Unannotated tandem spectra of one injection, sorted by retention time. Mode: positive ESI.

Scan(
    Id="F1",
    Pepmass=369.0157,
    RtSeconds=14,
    masses=[119.017,123.031,127.039,132.034,138.033,143.020,144.033,146.023,147.041,155.023,156.044,158.996,161.029,162.047,165.040,170.034,170.998,173.031,174.045,177.009,182.032,183.050,185.029,189.006,191.038,192.056,200.046,201.010,203.043,204.054,209.048,219.019,221.050,281.072,366.112,367.111],
    heights=[11,12,15,10,20,29,15,12,18,24,13,13,28,11,11,14,10,16,18,18,11,75,21,20,38,100,43,11,30,15,14,18,12,15,30,38]
)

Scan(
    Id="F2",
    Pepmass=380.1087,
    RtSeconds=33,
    masses=[155.029,170.034,182.034,191.039,200.045,203.053,204.058],
    heights=[8,5,3,11,36,100,3]
)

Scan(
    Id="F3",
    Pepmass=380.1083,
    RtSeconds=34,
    masses=[155.029,164.034,170.034,191.039,200.045,203.053,204.056],
    heights=[7,4,4,14,37,100,3]
)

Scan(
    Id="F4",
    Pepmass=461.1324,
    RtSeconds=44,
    masses=[85.030,127.042,145.051,155.031,158.998,161.030,164.032,170.037,170.998,179.040,182.035,183.049,189.006,191.040,192.053,200.046,209.049,219.020,237.049,261.030,263.060,272.066,279.036,281.072,282.075,300.027],
    heights=[6,9,5,7,6,11,5,13,14,7,12,7,8,47,7,77,21,16,5,7,7,34,6,100,6,7]
)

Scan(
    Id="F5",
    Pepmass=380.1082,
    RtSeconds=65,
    masses=[155.030,170.033,191.040,200.045,203.054],
    heights=[5,3,11,22,100]
)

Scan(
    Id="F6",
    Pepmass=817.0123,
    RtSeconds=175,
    masses=[221.019,238.985,240.983,419.004,420.008,421.002,422.005,422.999],
    heights=[7,8,5,100,12,89,11,22]
)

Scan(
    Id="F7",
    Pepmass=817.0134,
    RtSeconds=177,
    masses=[221.019,238.986,240.983,419.004,420.007,421.002,422.005,422.999],
    heights=[8,8,4,100,15,89,11,24]
)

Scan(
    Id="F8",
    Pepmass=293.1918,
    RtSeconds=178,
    masses=[81.072,84.082,99.045,101.024,102.093,123.117,126.057,143.094,144.068,145.006,145.050,146.053,156.103,162.077,169.095,202.108,203.112,227.142,228.127,245.152],
    heights=[8,7,4,5,8,20,7,29,3,6,67,6,4,4,4,100,13,5,7,11]
)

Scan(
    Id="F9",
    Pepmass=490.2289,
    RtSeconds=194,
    masses=[123.119,214.105,219.049,236.074,276.109,277.114,302.124,490.228],
    heights=[11,5,6,5,100,10,5,14]
)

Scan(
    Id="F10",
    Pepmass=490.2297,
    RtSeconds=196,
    masses=[123.118,258.103,276.107,277.113,302.127,490.230],
    heights=[11,5,100,19,8,14]
)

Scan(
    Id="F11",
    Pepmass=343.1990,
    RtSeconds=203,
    masses=[81.071,102.094,123.118,143.094,145.050,156.102,184.130,202.108,203.111,227.140,228.124,243.143,245.152],
    heights=[5,3,13,100,12,12,3,36,3,3,5,4,11]
)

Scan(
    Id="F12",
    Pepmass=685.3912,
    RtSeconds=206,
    masses=[123.117,202.108,203.115,228.123,284.186,402.215,485.281,567.365,622.026,685.392],
    heights=[5,100,11,5,10,19,8,4,5,64]
)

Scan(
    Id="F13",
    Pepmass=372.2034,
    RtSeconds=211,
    masses=[81.071,99.046,102.093,123.117,131.002,143.096,145.049,149.012,156.103,160.991,162.081,167.024,179.002,184.135,197.013,198.016,202.108,203.055,203.110,215.023,228.123,243.154,253.040,260.112,271.048,272.154,324.218],
    heights=[9,11,9,21,24,9,41,41,5,14,6,11,35,7,54,6,100,13,17,55,7,5,13,43,26,5,8]
)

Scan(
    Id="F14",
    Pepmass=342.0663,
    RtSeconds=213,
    masses=[105.034,106.037,123.117,145.050,146.052,149.015,160.993,162.077,179.002,180.008,182.975,184.005,196.959,197.013,197.995,198.019,200.983,202.108,203.111,212.982,215.023,216.026,217.991,221.023,236.001,239.040,257.047,301.043,317.009],
    heights=[98,11,21,26,5,5,30,4,58,8,13,6,6,80,4,5,12,62,9,4,100,12,8,4,23,4,4,5,5]
)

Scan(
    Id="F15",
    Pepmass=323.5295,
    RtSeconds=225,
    masses=[81.073,99.043,101.023,102.092,123.117,128.108,140.142,143.095,145.050,146.055,160.991,177.008,179.001,193.079,197.011,202.108,203.110,215.025,227.140,228.123,243.148,284.191],
    heights=[3,6,5,3,30,3,4,13,63,3,5,3,4,4,10,100,8,8,4,6,4,4]
)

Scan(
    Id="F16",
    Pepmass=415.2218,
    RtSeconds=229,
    masses=[102.091,123.119,131.005,140.142,145.051,162.075,202.108,203.112,228.121,243.149,315.170,324.216,341.247,346.150,347.156,372.165,402.213,415.227],
    heights=[5,19,4,8,63,5,100,12,9,12,5,4,3,26,7,4,6,4]
)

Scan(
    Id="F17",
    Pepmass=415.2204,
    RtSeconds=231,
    masses=[84.083,102.094,123.117,124.123,145.049,146.054,202.108,203.114,228.126,346.150],
    heights=[4,3,19,4,43,4,100,14,9,10]
)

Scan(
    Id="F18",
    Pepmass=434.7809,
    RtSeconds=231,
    masses=[102.091,103.094,123.118,124.121,143.096,145.049,167.025,170.997,184.171,189.008,197.014,202.108,203.110,221.019,228.124,237.026,239.023,245.155,284.185,334.731,385.268,402.216,434.783],
    heights=[36,5,29,6,6,29,6,6,8,7,5,100,9,5,8,7,6,7,14,7,8,6,6]
)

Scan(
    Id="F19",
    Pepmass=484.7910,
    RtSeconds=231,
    masses=[102.093,123.117,145.050,162.077,202.108,203.113,228.125,284.187,285.182,324.227,384.737,484.784],
    heights=[3,11,13,4,100,6,5,12,3,4,8,4]
)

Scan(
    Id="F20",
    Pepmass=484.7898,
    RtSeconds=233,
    masses=[81.072,84.083,123.118,131.007,145.051,202.108,203.113,228.123,284.185,284.684,285.184,321.132,324.219,384.738,484.788],
    heights=[4,4,15,3,16,100,11,5,11,7,6,6,5,5,11]
)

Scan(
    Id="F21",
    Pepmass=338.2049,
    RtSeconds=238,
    masses=[84.082,123.119,131.002,143.095,145.051,149.012,151.009,161.066,169.015,174.074,197.022,202.108,203.106,207.056,246.137,251.080,277.100,315.159],
    heights=[21,33,41,25,100,51,58,26,23,20,21,95,21,21,44,33,37,33]
)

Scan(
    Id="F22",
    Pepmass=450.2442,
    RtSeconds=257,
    masses=[89.060,133.088,144.080,217.043,218.104,403.206,447.237,447.738,448.239,450.243],
    heights=[6,6,6,9,7,5,17,6,6,100]
)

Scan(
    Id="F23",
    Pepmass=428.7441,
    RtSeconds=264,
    masses=[84.083,102.092,107.085,123.117,124.119,125.095,143.094,145.051,156.101,159.063,162.075,202.107,203.111,216.127,228.124,243.147,245.149,284.190,284.691,285.188,324.217,326.201,361.160,373.200,374.206,402.218],
    heights=[4,5,4,32,5,6,71,19,5,6,7,100,10,10,9,14,9,5,4,7,5,12,4,11,5,4]
)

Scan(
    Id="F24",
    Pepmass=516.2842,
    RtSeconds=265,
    masses=[89.060,133.087,134.087,144.076,166.097,202.108,513.279,513.776,514.267,516.284],
    heights=[2,1,1,2,2,1,5,4,3,100]
)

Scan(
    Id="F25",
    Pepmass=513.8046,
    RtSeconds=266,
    masses=[133.085,189.004],
    heights=[100,45]
)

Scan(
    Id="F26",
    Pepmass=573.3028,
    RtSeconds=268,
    masses=[81.071,123.117,125.096,145.049,159.069,162.075,202.108,203.111,216.124,326.196,327.201,333.164,360.162,373.198,374.201,375.199,399.216,573.302],
    heights=[5,33,17,3,4,4,39,4,11,38,7,11,11,100,19,4,7,53]
)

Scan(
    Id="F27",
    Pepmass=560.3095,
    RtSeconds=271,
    masses=[133.087,557.301,560.309],
    heights=[5,7,100]
)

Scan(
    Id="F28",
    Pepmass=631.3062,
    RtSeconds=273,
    masses=[123.117,124.122,125.095,145.051,202.109,228.123,326.197,333.166,373.197,374.199,399.212,452.984,631.309],
    heights=[19,5,12,4,31,3,17,10,100,23,9,3,47]
)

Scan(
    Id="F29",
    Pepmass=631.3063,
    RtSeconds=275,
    masses=[123.117,125.098,202.108,203.058,220.081,260.114,261.116,286.133,326.196,373.198,374.201,631.308],
    heights=[13,4,7,6,4,100,15,8,6,21,4,36]
)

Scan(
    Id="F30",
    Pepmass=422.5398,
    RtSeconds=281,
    masses=[123.117,131.001,149.011,167.023,202.107,284.686],
    heights=[43,100,66,36,47,34]
)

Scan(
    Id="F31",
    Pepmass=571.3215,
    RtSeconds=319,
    masses=[123.117,162.078,202.108,203.110,241.146,284.190,324.218,325.218,331.187,371.219,372.222,373.220,397.231,453.292,571.320],
    heights=[36,6,37,7,4,6,38,12,10,100,28,5,6,4,45]
)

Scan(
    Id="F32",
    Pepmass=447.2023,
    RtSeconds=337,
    masses=[105.067,133.065,134.068,337.025,393.087],
    heights=[4,100,9,14,12]
)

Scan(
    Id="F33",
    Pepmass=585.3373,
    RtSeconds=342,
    masses=[81.071,102.093,123.118,124.121,159.065,202.108,203.111,216.124,217.127,242.139,298.203,324.220,325.213,331.186,371.218,372.220,558.013,585.339],
    heights=[4,4,24,5,8,15,5,100,5,7,7,26,5,5,62,16,13,57]
)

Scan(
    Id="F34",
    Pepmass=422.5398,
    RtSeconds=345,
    masses=[123.116,131.002,138.069,149.014,202.110,217.158,395.074,396.078,410.098],
    heights=[3,4,21,6,6,7,100,13,8]
)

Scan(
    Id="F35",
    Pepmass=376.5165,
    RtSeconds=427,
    masses=[131.084,173.133,174.135,185.132,186.141,255.209],
    heights=[9,100,15,22,3,5]
)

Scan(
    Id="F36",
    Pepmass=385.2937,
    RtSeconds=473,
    masses=[202.110,203.052,324.331,385.294],
    heights=[4,29,9,100]
)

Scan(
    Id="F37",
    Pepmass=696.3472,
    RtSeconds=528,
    masses=[337.029,393.093,525.184,581.244,582.243,637.310,638.302,659.289,660.293],
    heights=[5,10,12,38,14,35,14,100,21]
)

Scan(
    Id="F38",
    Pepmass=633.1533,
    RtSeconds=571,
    masses=[203.053,223.068,224.059,225.057,226.041,269.002,285.009,287.007,299.066,300.063,301.058,302.060,355.073,356.074,357.070,358.072,359.062,361.030,373.096,431.089,633.149],
    heights=[5,11,6,5,3,3,4,6,7,6,9,3,8,6,16,6,3,5,3,4,100]
)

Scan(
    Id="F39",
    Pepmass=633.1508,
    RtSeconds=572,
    masses=[203.052,223.064,225.059,226.041,285.012,287.010,299.065,300.066,301.066,355.069,356.067,357.070,359.028,361.028,371.104,373.097,633.151],
    heights=[5,12,4,6,6,12,7,6,7,4,9,13,4,8,4,7,100]
)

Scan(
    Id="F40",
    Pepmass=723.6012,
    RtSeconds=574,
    masses=[723.601],
    heights=[100]
)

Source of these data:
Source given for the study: food fermentation metagenome
MS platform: maXis
Preparation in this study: Standard ethanol extraction; C18 reversed-phase UHPLC; Bruker maXis Impact QTOF, positive mode data-dependent MS/MS.
Material: Teddy's old fashioned orange and cream soda
Beverage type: complex
Extract: ethanol
Method: C18 UHPLC, positive mode, maXis Impact
Data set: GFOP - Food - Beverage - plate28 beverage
